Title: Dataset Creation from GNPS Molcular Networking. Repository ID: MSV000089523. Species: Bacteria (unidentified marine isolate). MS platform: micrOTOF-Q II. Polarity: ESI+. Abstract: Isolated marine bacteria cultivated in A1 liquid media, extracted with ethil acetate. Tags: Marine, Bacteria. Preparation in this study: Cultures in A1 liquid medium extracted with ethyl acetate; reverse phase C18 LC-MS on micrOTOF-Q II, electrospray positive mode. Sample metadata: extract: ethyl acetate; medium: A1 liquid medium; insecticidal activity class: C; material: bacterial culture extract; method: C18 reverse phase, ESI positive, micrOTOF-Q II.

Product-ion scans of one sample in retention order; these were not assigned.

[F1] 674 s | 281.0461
[94.0272, 17%]; [95.0086, 100%]; [96.0101, 15%]; [103.0546, 43%]; [106.0583, 26%]; [108.0512, 13%]; [109.0227, 21%]; [110.0399, 13%]; [115.0435, 19%]; [120.0764, 14%]; [131.0580, 14%]; [138.0759, 14%]; [140.0711, 15%]; [159.1050, 13%]; [264.1213, 19%]; [266.1841, 18%]; [279.1023, 19%]; [279.2068, 17%]

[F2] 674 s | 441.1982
[103.0510, 18%]; [117.0342, 65%]; [121.0617, 19%]; [130.0580, 18%]; [133.0654, 18%]; [145.0264, 17%]; [265.1508, 100%]; [278.1036, 23%]; [311.1454, 18%]; [312.1793, 17%]; [327.1773, 19%]; [337.0997, 21%]; [341.1447, 26%]; [396.2661, 35%]; [398.2748, 23%]; [423.1404, 19%]; [424.2514, 69%]; [425.1437, 27%]

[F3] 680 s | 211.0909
[90.0398, 23%]; [93.0497, 21%]; [95.0730, 33%]; [97.0689, 16%]; [98.0013, 25%]; [98.0540, 59%]; [114.1025, 22%]; [115.0548, 100%]; [118.0668, 13%]; [122.0603, 23%]; [130.0548, 15%]; [133.0770, 14%]; [134.0844, 19%]; [140.0501, 16%]; [143.0899, 20%]; [148.1005, 17%]; [150.0553, 18%]; [159.0272, 21%]

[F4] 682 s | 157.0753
[102.0419, 100%]; [112.0868, 31%]; [128.0651, 36%]; [130.0732, 29%]

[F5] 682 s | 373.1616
[91.0513, 3%]; [103.0558, 10%]; [106.0408, 4%]; [118.0581, 4%]; [130.0630, 100%]; [131.0704, 7%]; [134.0384, 3%]; [135.0805, 4%]; [269.1065, 4%]; [283.1046, 4%]; [291.1617, 5%]; [315.1766, 4%]; [326.1455, 5%]; [327.1628, 4%]; [355.1607, 15%]; [356.1422, 10%]; [357.1630, 3%]; [371.1413, 10%]

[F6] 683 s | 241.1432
[91.0501, 54%]; [95.0609, 92%]; [100.0917, 49%]; [102.0502, 100%]; [105.0493, 53%]; [108.0755, 55%]; [109.0342, 41%]; [110.0907, 35%]; [116.0535, 57%]; [117.0507, 69%]; [120.0343, 40%]; [121.0971, 46%]; [126.0440, 99%]; [130.0909, 62%]; [134.0749, 43%]; [137.0690, 37%]; [154.0626, 38%]; [155.0566, 44%]

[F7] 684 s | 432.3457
[98.0940, 6%]; [99.0955, 1%]; [304.0917, 1%]; [342.1119, 1%]; [412.3208, 6%]; [413.3216, 3%]; [414.3354, 1%]; [430.3300, 12%]; [432.3472, 100%]

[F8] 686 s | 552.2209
[278.0791, 12%]; [285.1101, 15%]; [292.0816, 22%]; [324.1039, 12%]; [339.1253, 27%]; [367.1060, 26%]; [368.1231, 18%]; [374.1539, 12%]; [385.1277, 50%]; [386.1397, 21%]; [398.1563, 48%]; [399.1604, 15%]; [410.3006, 14%]; [422.3132, 12%]; [434.1291, 20%]; [534.2112, 50%]; [550.3063, 49%]; [552.2221, 100%]

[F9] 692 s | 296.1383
[105.0670, 8%]; [111.0497, 6%]; [115.0476, 20%]; [117.0766, 6%]; [118.0692, 12%]; [124.0304, 6%]; [130.0604, 19%]; [135.9791, 6%]; [144.0864, 16%]; [164.0154, 7%]; [268.1345, 27%]; [270.0842, 6%]; [276.0941, 10%]; [280.0656, 6%]; [284.1317, 7%]; [288.1902, 6%]; [294.1276, 9%]; [296.1360, 100%]

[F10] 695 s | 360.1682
[109.0663, 5%]; [118.0741, 3%]; [122.0849, 3%]; [123.0896, 5%]; [133.0734, 5%]; [137.0739, 4%]; [159.0389, 3%]; [267.0969, 4%]; [273.0980, 5%]; [297.1392, 4%]; [300.1138, 5%]; [311.1160, 4%]; [314.0996, 3%]; [332.1755, 11%]; [343.1715, 6%]; [344.0966, 4%]; [358.1618, 7%]; [360.1707, 100%]

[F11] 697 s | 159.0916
[103.0481, 100%]; [104.0494, 51%]; [105.0656, 30%]; [117.0654, 54%]; [129.0377, 27%]; [143.1827, 13%]

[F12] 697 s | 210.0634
[94.0593, 21%]; [94.9887, 16%]; [96.0036, 100%]; [96.9934, 12%]; [97.9945, 15%]; [98.0544, 31%]; [103.0420, 10%]; [104.0419, 11%]; [106.0668, 14%]; [113.0012, 13%]; [114.1095, 10%]; [115.0516, 89%]; [117.0531, 34%]; [122.0088, 16%]; [123.0099, 17%]; [177.0245, 17%]; [177.0894, 15%]; [194.0952, 12%]

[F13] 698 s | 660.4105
[130.0675, 2%]; [267.1010, 3%]; [271.0867, 3%]; [285.1250, 8%]; [295.0901, 3%]; [307.1074, 3%]; [351.1163, 3%]; [360.1034, 3%]; [362.1256, 2%]; [373.1144, 3%]; [374.1730, 7%]; [375.1566, 11%]; [376.1966, 7%]; [377.1771, 7%]; [378.1767, 9%]; [379.1638, 10%]; [380.1322, 5%]; [660.4102, 100%]

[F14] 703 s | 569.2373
[117.0560, 11%]; [118.0626, 2%]; [130.0643, 62%]; [131.0671, 5%]; [132.0798, 7%]; [157.0766, 100%]; [158.0766, 11%]; [159.0920, 31%]; [160.0888, 4%]; [185.0740, 22%]; [186.0773, 3%]; [241.1367, 7%]; [267.1112, 19%]; [268.1144, 3%]; [283.1348, 2%]; [284.1188, 5%]; [285.1237, 64%]; [286.1258, 14%]

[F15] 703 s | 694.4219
[384.3259, 1%]; [410.3047, 100%]; [411.3083, 33%]; [412.3176, 32%]; [413.3238, 6%]; [414.3326, 4%]

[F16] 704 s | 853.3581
[268.1276, 12%]; [285.1194, 100%]; [285.2220, 12%]; [286.1241, 69%]; [324.1662, 13%]; [329.0970, 14%]; [336.1328, 12%]; [339.2070, 13%]; [383.2263, 12%]; [406.1782, 17%]; [439.9685, 12%]; [456.1520, 12%]; [554.2098, 12%]; [570.3066, 14%]; [571.2146, 36%]; [572.2240, 35%]; [573.2155, 21%]; [850.5323, 13%]

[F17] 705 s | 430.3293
[98.0912, 7%]; [105.0594, 1%]; [107.0798, 3%]; [119.0829, 2%]; [121.0577, 1%]; [123.1082, 1%]; [145.0409, 2%]; [145.1053, 1%]; [288.0823, 1%]; [328.2960, 1%]; [386.3266, 4%]; [410.3168, 2%]; [412.3213, 2%]; [413.3194, 1%]; [414.3343, 2%]; [428.1395, 2%]; [428.3224, 6%]; [430.3290, 100%]

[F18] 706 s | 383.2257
[118.0626, 6%]; [132.0791, 6%]; [269.1347, 10%]; [271.1490, 5%]; [276.0974, 4%]; [279.1177, 3%]; [322.1031, 6%]; [335.0963, 6%]; [338.0655, 4%]; [347.1120, 5%]; [353.1761, 4%]; [363.2126, 5%]; [365.1387, 7%]; [367.0600, 5%]; [367.1608, 4%]; [381.0789, 5%]; [381.2100, 10%]; [383.2291, 100%]

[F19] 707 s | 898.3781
[178.0681, 36%]; [282.0763, 37%]; [291.0540, 35%]; [293.3014, 33%]; [307.0970, 75%]; [322.1597, 64%]; [329.0780, 36%]; [332.1572, 62%]; [333.1400, 37%]; [523.2849, 32%]; [554.1998, 40%]; [557.2830, 32%]; [614.2647, 35%]; [615.2527, 55%]; [616.1389, 46%]; [616.2517, 64%]; [617.2075, 100%]; [618.1149, 45%]

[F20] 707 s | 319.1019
[93.0637, 19%]; [105.0775, 24%]; [114.0307, 34%]; [129.0638, 28%]; [132.0461, 36%]; [137.0608, 58%]; [138.0259, 28%]; [146.0598, 31%]; [271.0872, 32%]; [272.1370, 33%]; [274.1130, 21%]; [276.0867, 21%]; [288.0790, 24%]; [291.1058, 100%]; [300.1106, 19%]; [301.1003, 28%]; [303.1087, 44%]; [317.1345, 99%]

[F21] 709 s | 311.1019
[94.0294, 12%]; [103.0523, 7%]; [109.0272, 100%]; [110.0552, 7%]; [111.0326, 5%]; [118.0597, 8%]; [123.0753, 22%]; [124.0699, 6%]; [130.0625, 10%]; [266.1418, 7%]; [267.1165, 17%]; [268.0910, 7%]; [278.1244, 11%]; [283.0992, 77%]; [284.1092, 20%]; [285.0948, 9%]; [294.1683, 6%]; [309.1552, 47%]

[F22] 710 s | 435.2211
[98.0942, 5%]; [130.0624, 5%]; [275.1105, 6%]; [276.1174, 3%]; [282.1125, 5%]; [296.1313, 4%]; [303.0989, 3%]; [337.1095, 4%]; [370.3368, 3%]; [378.1538, 100%]; [379.1574, 44%]; [380.1612, 9%]; [387.3202, 3%]; [390.1237, 6%]; [417.1841, 5%]; [432.1386, 5%]; [433.1780, 11%]; [433.3553, 14%]

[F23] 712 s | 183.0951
[94.0606, 49%]; [95.0562, 26%]; [97.0219, 11%]; [98.9828, 8%]; [102.0389, 8%]; [106.0534, 9%]; [111.0515, 27%]; [113.0615, 10%]; [121.0729, 48%]; [122.0849, 43%]; [133.0717, 16%]; [135.0883, 100%]; [136.0123, 8%]; [136.0950, 48%]; [137.0432, 13%]; [139.0580, 8%]; [140.0467, 8%]; [144.0716, 10%]

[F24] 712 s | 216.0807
[91.0651, 31%]; [95.0444, 60%]; [97.0477, 35%]; [105.0286, 33%]; [106.0439, 46%]; [108.0697, 61%]; [109.0572, 31%]; [115.0492, 55%]; [116.0447, 100%]; [117.0623, 58%]; [118.0661, 81%]; [121.0903, 26%]; [131.0558, 41%]; [136.1100, 28%]; [143.0594, 44%]; [145.0609, 42%]; [157.0774, 28%]; [173.0686, 25%]

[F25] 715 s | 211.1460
[91.0466, 15%]; [94.0550, 18%]; [98.0598, 59%]; [103.0583, 44%]; [106.0622, 17%]; [109.0275, 18%]; [109.0747, 17%]; [111.0605, 16%]; [112.0053, 24%]; [114.0811, 31%]; [115.0535, 100%]; [119.0447, 15%]; [123.0149, 18%]; [124.0436, 21%]; [124.1653, 23%]; [140.0503, 17%]; [154.0593, 20%]; [155.1572, 18%]

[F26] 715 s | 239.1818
[94.0616, 34%]; [95.0062, 15%]; [95.0597, 32%]; [96.0766, 16%]; [103.0507, 19%]; [106.0474, 17%]; [107.0514, 81%]; [111.0780, 14%]; [116.0580, 16%]; [119.0806, 15%]; [121.0748, 100%]; [122.0855, 34%]; [123.0914, 34%]; [128.0600, 14%]; [130.0559, 18%]; [134.0750, 35%]; [177.1351, 18%]; [221.1600, 20%]

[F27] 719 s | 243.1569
[97.0623, 15%]; [99.0356, 9%]; [103.0601, 20%]; [105.0777, 12%]; [106.0351, 10%]; [107.0457, 9%]; [110.0839, 8%]; [111.0766, 9%]; [114.1057, 8%]; [115.0550, 52%]; [116.0586, 11%]; [117.0553, 100%]; [121.0514, 7%]; [130.0649, 39%]; [131.0571, 9%]; [132.0784, 57%]; [159.0875, 17%]; [241.1421, 8%]

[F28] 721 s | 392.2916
[98.0938, 33%]; [105.0661, 2%]; [107.0829, 3%]; [121.0638, 5%]; [126.1271, 3%]; [150.1289, 4%]; [322.2219, 3%]; [336.2591, 2%]; [350.2675, 7%]; [351.2932, 9%]; [364.2687, 5%]; [366.3154, 5%]; [376.2654, 2%]; [377.2725, 10%]; [378.2787, 22%]; [379.2859, 100%]; [380.2877, 7%]; [392.2936, 55%]

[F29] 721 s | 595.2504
[109.0278, 7%]; [263.0813, 39%]; [264.0855, 8%]; [265.1345, 4%]; [267.1095, 15%]; [281.0924, 7%]; [287.1373, 2%]; [291.0747, 7%]; [293.1796, 2%]; [296.1282, 2%]; [300.1140, 2%]; [307.1056, 3%]; [309.0964, 100%]; [310.0915, 24%]; [311.1261, 12%]; [312.1331, 5%]; [373.2343, 2%]; [593.2023, 2%]

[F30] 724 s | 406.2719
[103.0477, 2%]; [105.0667, 1%]; [109.0649, 1%]; [118.0641, 1%]; [123.0744, 1%]; [136.0756, 10%]; [138.0907, 2%]; [274.1133, 1%]; [279.1311, 2%]; [337.1947, 1%]; [362.2028, 1%]; [373.2016, 8%]; [374.1765, 1%]; [388.2230, 1%]; [390.0911, 2%]; [390.2471, 1%]; [404.1378, 1%]; [406.2724, 100%]

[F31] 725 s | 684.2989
[136.0785, 19%]; [295.1491, 16%]; [296.1388, 28%]; [307.1763, 16%]; [309.0861, 22%]; [311.1350, 38%]; [331.0816, 20%]; [344.1441, 14%]; [394.3075, 100%]; [395.1517, 13%]; [395.3156, 45%]; [396.3047, 13%]; [470.2225, 43%]; [471.2282, 16%]; [503.2289, 29%]; [656.3061, 64%]; [657.3125, 19%]; [684.2991, 64%]

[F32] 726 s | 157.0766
[89.0359, 27%]; [102.0471, 100%]; [106.2336, 10%]; [130.0704, 74%]

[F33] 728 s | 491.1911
[123.0746, 21%]; [130.0695, 19%]; [264.0620, 14%]; [265.0615, 14%]; [276.0689, 13%]; [281.0911, 18%]; [283.1571, 19%]; [284.0896, 16%]; [310.1119, 15%]; [399.2096, 63%]; [400.1342, 100%]; [401.1284, 23%]; [430.0966, 12%]; [461.2264, 13%]; [471.2017, 13%]; [475.2319, 35%]; [489.2091, 17%]; [489.3008, 14%]

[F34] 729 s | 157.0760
[101.0359, 55%]; [103.0492, 83%]; [104.0552, 51%]; [129.0437, 43%]; [130.0677, 100%]; [131.9410, 17%]

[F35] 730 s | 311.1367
[103.0514, 8%]; [105.0339, 11%]; [106.0335, 8%]; [107.0408, 7%]; [109.0281, 100%]; [110.0447, 9%]; [130.0588, 11%]; [158.0808, 9%]; [263.0862, 22%]; [264.0807, 7%]; [265.1134, 18%]; [267.1083, 17%]; [279.1122, 9%]; [281.0953, 15%]; [282.0849, 11%]; [298.1428, 7%]; [309.1304, 13%]; [311.1372, 87%]

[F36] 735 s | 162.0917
[90.9091, 8%]; [91.0497, 100%]; [104.0466, 23%]; [105.0664, 33%]; [162.0906, 22%]

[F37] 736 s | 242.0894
[103.0503, 3%]; [104.0436, 3%]; [115.0531, 100%]; [116.0554, 10%]; [117.0570, 29%]; [118.0595, 5%]; [126.0459, 13%]; [127.0521, 14%]; [128.0531, 4%]; [129.0479, 7%]; [130.0679, 7%]; [141.0625, 5%]; [142.0592, 12%]; [143.0791, 5%]; [153.0574, 6%]; [154.0679, 10%]; [155.0678, 9%]; [167.0741, 7%]

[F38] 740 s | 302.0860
[103.0552, 7%]; [104.0524, 6%]; [121.0082, 16%]; [123.0288, 19%]; [137.0032, 5%]; [137.0709, 6%]; [151.0218, 100%]; [152.0222, 17%]; [168.0260, 8%]; [169.0415, 9%]; [194.9870, 6%]; [213.0029, 9%]; [228.0223, 12%]; [243.0510, 23%]; [260.1297, 6%]; [284.1575, 7%]; [285.1626, 14%]; [300.1106, 14%]

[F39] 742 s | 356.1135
[103.0556, 37%]; [107.0495, 51%]; [109.0641, 75%]; [128.0425, 53%]; [129.0508, 33%]; [130.0664, 32%]; [137.0563, 45%]; [156.0363, 37%]; [174.0588, 59%]; [268.1187, 34%]; [284.1115, 100%]; [285.1170, 35%]; [298.1335, 32%]; [307.1420, 29%]; [308.7499, 30%]; [325.1189, 31%]; [337.2106, 40%]; [354.1706, 59%]

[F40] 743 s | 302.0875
[91.0489, 2%]; [107.0517, 3%]; [121.0076, 14%]; [122.0573, 3%]; [123.0263, 23%]; [124.0272, 4%]; [132.0391, 4%]; [137.0076, 3%]; [139.0182, 3%]; [149.0065, 5%]; [151.0219, 100%]; [152.0246, 7%]; [153.0203, 3%]; [167.0179, 8%]; [169.0341, 4%]; [228.0340, 8%]; [243.0515, 11%]; [285.0732, 2%]

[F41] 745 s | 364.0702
[107.0504, 7%]; [108.0760, 5%]; [110.0510, 5%]; [123.0287, 12%]; [151.0204, 12%]; [179.0147, 5%]; [254.0867, 8%]; [256.9803, 9%]; [258.0430, 5%]; [272.0026, 9%]; [273.0055, 5%]; [290.0189, 8%]; [300.0705, 10%]; [301.0807, 100%]; [302.0887, 12%]; [305.0368, 15%]; [317.1282, 5%]; [345.1660, 5%]

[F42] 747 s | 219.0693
[89.0342, 2%]; [102.0446, 100%]; [103.0497, 12%]; [105.0341, 5%]; [115.0536, 32%]; [116.0561, 6%]; [117.0679, 3%]; [129.0385, 1%]; [130.0424, 4%]; [155.0579, 1%]; [173.0576, 1%]; [201.0570, 3%]

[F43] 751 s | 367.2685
[130.0625, 22%]; [263.0848, 18%]; [270.1002, 16%]; [279.1074, 100%]; [280.1070, 20%]; [287.1224, 24%]; [291.0823, 28%]; [305.1174, 20%]; [309.0749, 37%]; [333.2224, 42%]; [338.1918, 21%]; [347.1147, 24%]; [347.2057, 23%]; [348.1418, 30%]; [349.1932, 18%]; [350.1046, 32%]; [351.0642, 24%]; [365.1977, 35%]

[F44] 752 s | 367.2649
[118.0652, 25%]; [121.1126, 27%]; [242.0575, 27%]; [263.0906, 25%]; [269.1079, 23%]; [271.0600, 21%]; [279.1152, 54%]; [291.0739, 37%]; [309.0821, 100%]; [310.1062, 27%]; [319.2258, 29%]; [328.1267, 22%]; [333.1128, 31%]; [333.2219, 51%]; [349.1316, 21%]; [350.2073, 37%]; [352.0732, 37%]; [365.1697, 71%]

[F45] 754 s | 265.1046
[91.0525, 38%]; [98.9829, 42%]; [102.0403, 72%]; [103.0584, 38%]; [104.0565, 39%]; [106.0710, 39%]; [108.0447, 37%]; [108.0977, 41%]; [109.0738, 68%]; [110.0705, 66%]; [115.0507, 52%]; [117.0604, 100%]; [118.0506, 59%]; [135.0870, 81%]; [137.0998, 41%]; [143.0540, 38%]; [163.8606, 51%]; [263.0595, 37%]

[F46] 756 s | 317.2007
[95.0842, 61%]; [103.0534, 12%]; [105.0438, 10%]; [115.0208, 23%]; [118.0625, 13%]; [127.0441, 14%]; [137.1296, 18%]; [151.0177, 11%]; [258.0939, 10%]; [264.1785, 14%]; [274.1369, 15%]; [281.1584, 22%]; [283.1470, 14%]; [298.1406, 14%]; [301.1312, 17%]; [302.0991, 11%]; [315.1601, 51%]; [317.1990, 100%]

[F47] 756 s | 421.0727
[149.1224, 10%]; [269.0805, 11%]; [295.1168, 100%]; [296.1366, 11%]; [297.1042, 11%]; [301.0814, 14%]; [304.1630, 10%]; [309.1289, 23%]; [330.1287, 11%]; [354.1145, 10%]; [374.0768, 19%]; [376.1022, 11%]; [377.0616, 10%]; [383.1498, 15%]; [404.1864, 11%]; [419.1352, 11%]; [419.2589, 12%]; [421.0782, 100%]

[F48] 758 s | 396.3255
[98.0937, 16%]; [99.0967, 1%]; [126.1298, 1%]; [380.2978, 1%]; [381.3018, 1%]; [394.3095, 8%]; [396.3269, 100%]

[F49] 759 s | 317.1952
[94.0338, 9%]; [103.0575, 12%]; [109.0597, 6%]; [115.0206, 100%]; [116.0197, 11%]; [124.0397, 10%]; [130.0620, 8%]; [135.1265, 9%]; [137.0532, 6%]; [270.0585, 7%]; [281.1658, 6%]; [283.1860, 14%]; [297.1067, 6%]; [298.1734, 7%]; [299.1013, 6%]; [300.1021, 7%]; [315.0881, 7%]; [315.1859, 14%]

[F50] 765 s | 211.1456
[91.0481, 100%]; [92.0519, 25%]; [95.0833, 12%]; [97.0096, 22%]; [98.0468, 39%]; [100.0754, 11%]; [103.0531, 13%]; [107.0645, 13%]; [108.0758, 37%]; [109.0737, 11%]; [110.0977, 12%]; [114.0267, 11%]; [115.0575, 76%]; [116.0471, 22%]; [128.0563, 12%]; [128.0919, 12%]; [144.0392, 13%]; [153.0726, 11%]

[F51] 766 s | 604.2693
[291.1118, 11%]; [294.0754, 12%]; [299.1370, 11%]; [333.1453, 13%]; [341.1311, 13%]; [355.1253, 12%]; [370.1115, 16%]; [387.1429, 18%]; [388.1479, 17%]; [396.3258, 87%]; [397.3197, 23%]; [426.1668, 11%]; [459.1865, 14%]; [476.2662, 11%]; [560.2624, 11%]; [602.2707, 24%]; [602.4068, 11%]; [604.2730, 100%]

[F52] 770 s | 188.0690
[90.0410, 7%]; [102.0392, 7%]; [103.0524, 9%]; [105.0304, 8%]; [109.0016, 6%]; [109.0964, 7%]; [115.0510, 100%]; [116.0575, 8%]; [117.0548, 15%]; [128.0584, 8%]; [133.9991, 10%]; [140.0449, 8%]; [142.0574, 7%]; [143.0676, 8%]; [144.0800, 26%]; [145.9963, 8%]; [186.2132, 8%]

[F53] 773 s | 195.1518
[83.0410, 20%]; [91.0472, 22%]; [94.0616, 31%]; [95.0055, 20%]; [96.0639, 23%]; [97.0711, 70%]; [98.0765, 20%]; [102.0356, 27%]; [106.0717, 41%]; [107.0516, 56%]; [109.0833, 22%]; [115.0329, 19%]; [117.0618, 20%]; [121.0715, 33%]; [124.1015, 23%]; [125.0718, 100%]; [139.1053, 21%]; [178.0633, 29%]

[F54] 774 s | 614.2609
[120.0809, 70%]; [278.0647, 24%]; [283.1430, 36%]; [286.1242, 35%]; [288.1371, 26%]; [304.1371, 65%]; [322.1551, 34%]; [328.1464, 28%]; [350.1491, 23%]; [396.3187, 81%]; [417.1934, 44%]; [435.2056, 49%]; [451.1960, 100%]; [570.2677, 26%]; [580.2435, 70%]; [581.2404, 23%]; [599.2618, 26%]; [614.2584, 64%]

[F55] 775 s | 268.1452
[103.0449, 10%]; [104.0535, 9%]; [105.0743, 10%]; [115.0511, 23%]; [117.0544, 5%]; [121.0544, 6%]; [123.1188, 8%]; [124.0747, 5%]; [125.0770, 9%]; [128.0637, 6%]; [129.0691, 9%]; [144.0822, 23%]; [152.0684, 5%]; [156.0867, 8%]; [251.1250, 25%]; [252.0608, 5%]; [253.0393, 7%]; [268.1443, 100%]

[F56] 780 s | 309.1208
[91.0547, 76%]; [92.0630, 39%]; [105.0533, 49%]; [106.0553, 100%]; [107.0413, 39%]; [112.0357, 66%]; [121.0722, 46%]; [122.0822, 55%]; [128.0439, 60%]; [261.1491, 83%]; [262.1830, 72%]; [265.1003, 44%]; [268.1797, 58%]; [275.1656, 46%]; [278.0237, 50%]; [292.1280, 45%]; [293.1172, 42%]; [307.0606, 99%]

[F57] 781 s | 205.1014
[94.0572, 37%]; [95.0814, 34%]; [104.0425, 34%]; [105.0667, 100%]; [107.0591, 31%]; [109.0622, 37%]; [116.0592, 45%]; [117.0578, 65%]; [119.0406, 32%]; [121.0310, 53%]; [122.0391, 42%]; [128.0554, 35%]; [130.0654, 41%]; [131.0614, 32%]; [137.1410, 35%]; [142.0564, 34%]; [146.0522, 33%]; [164.0642, 33%]

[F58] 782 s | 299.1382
[97.0611, 100%]; [98.0659, 18%]; [103.0507, 5%]; [115.0423, 3%]; [117.0565, 10%]; [128.0491, 3%]; [130.0669, 26%]; [131.0647, 6%]; [132.0731, 6%]; [157.0730, 8%]; [158.0788, 4%]; [255.9917, 8%]; [263.1252, 4%]; [279.1046, 3%]; [281.1206, 6%]; [282.1220, 4%]; [283.0987, 5%]; [297.1292, 3%]

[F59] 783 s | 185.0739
[55.0804, 17%]; [91.0477, 39%]; [94.9913, 33%]; [95.0497, 32%]; [99.0053, 36%]; [102.0407, 100%]; [107.0350, 10%]; [108.0416, 7%]; [109.0982, 49%]; [111.0633, 16%]; [113.0260, 50%]; [117.0357, 12%]; [121.1028, 30%]; [126.0369, 33%]; [126.1184, 20%]; [131.0668, 27%]; [168.0773, 27%]

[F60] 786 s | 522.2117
[91.0472, 49%]; [103.0462, 42%]; [105.0688, 55%]; [122.0311, 53%]; [137.0603, 98%]; [272.1143, 51%]; [289.0642, 56%]; [299.1364, 38%]; [311.1286, 54%]; [313.1175, 50%]; [349.0359, 40%]; [370.1744, 44%]; [398.1536, 100%]; [407.1104, 41%]; [459.2609, 38%]; [486.1537, 43%]; [488.1746, 40%]; [520.1738, 80%]
